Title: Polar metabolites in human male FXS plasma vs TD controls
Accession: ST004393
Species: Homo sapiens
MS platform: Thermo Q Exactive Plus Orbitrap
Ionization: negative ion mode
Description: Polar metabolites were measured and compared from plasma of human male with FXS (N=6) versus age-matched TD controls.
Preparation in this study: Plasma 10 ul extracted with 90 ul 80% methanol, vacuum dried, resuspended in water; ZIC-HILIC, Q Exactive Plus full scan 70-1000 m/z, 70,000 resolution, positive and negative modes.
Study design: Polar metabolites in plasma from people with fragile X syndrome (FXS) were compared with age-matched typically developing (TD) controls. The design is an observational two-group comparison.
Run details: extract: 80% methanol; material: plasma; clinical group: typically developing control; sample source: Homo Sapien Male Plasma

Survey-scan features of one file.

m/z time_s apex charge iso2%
269.628 109 1.0e5 - -
266.691 109 9.7e4 - -
391.358 109 9.7e4 - -
257.202 109 9.5e4 - -
425.258 109 8.8e4 - -
274.223 110 6.3e5 - -
247.199 110 5.6e5 2 -
237.186 110 5.2e5 2 -
264.210 110 5.2e5 - -
289.247 110 4.4e5 2 -
578.488 110 4.2e5 - -
309.280 110 3.6e5 - -
238.194 110 3.3e5 - -
439.380 110 2.8e5 - -
283.730 110 2.3e5 - -
281.213 110 2.0e5 - -
275.732 110 1.9e5 - -
367.358 110 1.8e5 - -
321.174 110 1.5e5 - -
859.531 110 1.5e5 - -
304.735 110 1.3e5 - -
252.210 110 1.2e5 - -
621.510 110 9.2e4 - -
236.178 111 7.1e5 - -
327.233 111 6.1e5 1 -
294.220 111 4.8e5 2 -
305.249 111 4.4e5 - -
272.207 111 3.7e5 2 -
273.215 111 3.7e5 2 -
551.469 111 3.7e5 1 -
275.231 111 3.0e5 - -
249.186 111 2.6e5 - -
411.385 111 2.5e5 - -
248.189 111 1.9e5 - -
323.169 111 1.8e5 - -
409.369 111 1.6e5 - -
421.369 111 1.5e5 - -
587.432 111 1.4e5 - -
337.311 111 1.4e5 - -
312.291 111 1.3e5 - -
423.385 111 1.3e5 - -
415.358 111 1.3e5 - -
263.202 111 8.8e4 - -
866.557 112 5.5e5 1 -
395.190 112 5.3e5 1 -
547.438 112 4.7e5 - -
307.264 112 4.2e5 - -
236.680 112 4.1e5 - -
329.249 112 3.5e5 - -
561.489 112 3.1e5 - -
477.396 112 3.1e5 1 -
331.264 112 1.9e5 - -
242.188 112 1.9e5 - -
327.291 112 1.7e5 - -
284.236 112 1.3e5 - -
303.727 112 1.1e5 - -
511.401 112 6.8e5 - -
589.448 112 6.6e5 1 -
503.412 112 6.6e5 1 -
567.464 112 6.1e5 1 -
475.380 112 6.1e5 1 -
529.427 112 5.9e5 1 -
565.448 112 5.6e5 1 -
221.154 112 5.3e5 - -
492.378 112 4.9e5 - -
248.902 112 4.2e5 - -
579.500 112 4.2e5 1 -
571.438 112 4.0e5 1 -
499.380 112 3.6e5 1 -
313.239 112 3.6e5 - -
569.479 112 2.7e5 - -
563.432 112 2.7e5 - -
274.725 112 2.5e5 - -
427.216 112 2.3e5 - -
275.169 112 2.0e5 - -
235.170 112 2.0e5 - -
479.374 112 1.8e5 - -
497.385 112 1.8e5 - -
611.490 112 1.8e5 - -
605.443 112 1.8e5 - -
299.149 112 1.8e5 - -
276.202 112 1.7e5 - -
610.477 112 1.6e5 - -
505.427 112 1.6e5 - -
531.370 112 1.5e5 - -
543.406 112 1.5e5 - -
515.411 112 1.5e5 - -
309.153 112 1.3e5 - -
533.458 112 1.3e5 - -
459.348 112 1.3e5 - -
527.411 112 1.2e5 - -
440.383 112 1.2e5 - -
285.717 112 1.2e5 - -
419.354 112 8.2e4 - -
298.748 112 8.1e4 - -
425.364 113 6.6e5 1 -
545.422 113 5.3e5 1 -
269.131 113 3.8e5 - -
433.333 113 3.8e5 1 -
868.572 113 3.7e5 - -
212.178 113 3.6e5 - -
490.362 113 3.6e5 - -
457.354 113 2.9e5 - -
225.168 113 2.8e5 - -
451.380 113 2.7e5 1 -
217.170 113 2.4e5 - -
244.677 113 1.8e5 - -
226.175 113 1.6e5 - -
495.369 113 1.4e5 - -
466.362 114 6.7e5 - -
267.233 114 6.6e5 1 -
419.317 114 5.5e5 - -
435.348 114 4.4e5 1 -
254.189 114 4.0e5 - -
437.364 114 3.3e5 1 -
441.395 114 3.3e5 - -
531.443 114 3.1e5 1 -
423.349 114 3.1e5 - -
523.438 114 3.0e5 1 -
447.134 114 2.8e5 - -
471.348 114 2.8e5 1 -
485.386 114 2.7e5 - -
607.459 114 2.5e5 - -
429.374 114 2.0e5 - -
444.321 114 1.8e5 - -
548.441 114 1.7e5 - -
463.379 114 1.6e5 - -
561.416 114 1.0e5 - -
554.414 114 9.4e4 - -
308.268 114 7.2e4 - -
509.385 115 6.5e5 1 -
241.181 115 6.4e5 - -
258.693 115 5.5e5 - -
210.162 115 4.5e5 - -
870.588 115 4.3e5 1 -
847.592 115 3.9e5 - -
453.359 115 3.9e5 1 -
230.160 115 3.8e5 2 -
218.160 115 3.7e5 - -
246.693 115 3.7e5 - -
469.354 115 3.1e5 - -
209.154 115 2.8e5 - -
245.685 115 2.7e5 - -
257.183 115 2.6e5 - -
315.254 115 2.5e5 - -
840.541 115 2.2e5 - -
756.555 115 2.1e5 - -
301.217 115 1.8e5 - -
279.614 115 1.8e5 - -
221.656 115 1.5e5 - -
699.496 115 1.5e5 - -
240.089 115 1.2e5 - -
309.207 115 1.2e5 - -
228.173 115 1.1e5 - -
244.175 115 6.6e5 - -
451.343 115 5.3e5 1 -
533.385 115 5.1e5 1 -
515.375 115 4.5e5 1 -
293.212 115 4.0e5 - -
229.054 115 3.8e5 - -
225.089 115 3.7e5 - -
241.072 115 3.4e5 - -
266.189 115 3.2e5 - -
299.259 115 3.1e5 - -
551.396 115 3.0e5 - -
399.222 115 2.6e5 - -
239.201 115 2.3e5 - -
512.404 115 2.3e5 - -
249.078 115 2.1e5 - -
487.343 115 2.0e5 - -
461.364 115 1.9e5 - -
477.359 115 1.4e5 - -
226.073 115 1.3e5 - -
507.274 115 1.2e5 - -
455.374 115 1.0e5 - -
443.317 116 5.9e5 - -
421.333 116 5.9e5 - -
225.186 116 5.5e5 - -
219.167 116 3.4e5 - -
695.466 116 3.0e5 - -
220.941 116 2.6e5 - -
208.146 116 1.9e5 - -
869.575 116 1.9e5 - -
234.173 116 1.8e5 - -
90.952 116 1.6e5 - -
479.338 116 6.2e5 - -
697.482 116 5.4e5 1 -
431.317 116 5.0e5 1 -
417.301 116 4.2e5 - -
310.838 116 3.8e5 - -
609.474 116 3.6e5 - -
449.328 116 3.1e5 1 -
237.149 116 2.8e5 - -
553.411 116 2.8e5 - -
312.836 116 2.2e5 - -
583.257 116 2.1e5 - -
308.840 116 2.1e5 - -
411.348 116 1.9e5 - -
455.339 116 1.9e5 - -
420.320 116 1.8e5 - -
